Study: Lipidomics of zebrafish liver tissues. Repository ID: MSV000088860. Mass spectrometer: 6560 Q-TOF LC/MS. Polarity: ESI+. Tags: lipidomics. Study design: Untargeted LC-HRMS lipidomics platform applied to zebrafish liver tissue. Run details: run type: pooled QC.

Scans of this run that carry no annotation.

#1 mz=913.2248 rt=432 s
strong (>30%): 913.213 81.068
medium (5-30%): 337.267 359.066 615.504 297.093 313.273 616.504 296.104 598.484

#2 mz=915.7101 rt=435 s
strong (>30%): 915.705
medium (5-30%): 415.070 602.514
weak (<5%): 599.497 768.609 635.454 880.744

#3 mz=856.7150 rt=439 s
strong (>30%): 397.382 838.709
medium (5-30%): 856.726 821.663 676.657 799.534 658.649 165.162 735.232 288.239

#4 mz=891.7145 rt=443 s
strong (>30%): 150.138 596.475 595.475 355.065 280.234 73.048 598.480 205.160
medium (5-30%): 578.523 873.620

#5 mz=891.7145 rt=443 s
strong (>30%): 891.716
medium (5-30%): 595.465 431.082 159.116 597.487 874.702 856.749 341.284 875.697 315.193

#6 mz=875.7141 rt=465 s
strong (>30%): 875.711
medium (5-30%): 212.142 597.487 577.506 858.754
weak (<5%): 729.287 595.499 578.511

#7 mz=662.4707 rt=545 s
strong (>30%): 607.389 269.188
medium (5-30%): 551.333 383.138 327.079 133.090 613.495

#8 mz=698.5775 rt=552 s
strong (>30%): 71.086 105.001 374.377 429.304
medium (5-30%): 375.294 426.327 357.280

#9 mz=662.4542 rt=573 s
strong (>30%): 551.328 101.058
medium (5-30%): 511.229

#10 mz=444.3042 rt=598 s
strong (>30%): 147.080 121.050 118.120
medium (5-30%): 156.138

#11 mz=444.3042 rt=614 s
strong (>30%): 236.127

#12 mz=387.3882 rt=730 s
strong (>30%): 296.331 91.054
medium (5-30%): 65.036

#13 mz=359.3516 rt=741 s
strong (>30%): 91.054 268.300

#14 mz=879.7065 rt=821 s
strong (>30%): 360.362
medium (5-30%): 269.000 879.704 361.368 433.000 580.285 360.745
weak (<5%): 738.950 679.013

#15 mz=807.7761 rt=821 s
strong (>30%): 388.394 360.364 71.087
medium (5-30%): 296.328 140.067 389.399 304.972 269.000
weak (<5%): 361.366 159.031

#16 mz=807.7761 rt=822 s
strong (>30%): 388.393 360.364
medium (5-30%): 389.404 361.366 637.427 597.042 284.983
weak (<5%): 466.937

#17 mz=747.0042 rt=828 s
strong (>30%): 269.000
medium (5-30%): 433.003 172.979 418.988 515.002 254.984
weak (<5%): 679.014

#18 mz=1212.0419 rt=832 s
strong (>30%): 515.007 761.011 843.021 433.000 1089.017
medium (5-30%): 721.005 556.995 597.010 186.995 1007.037
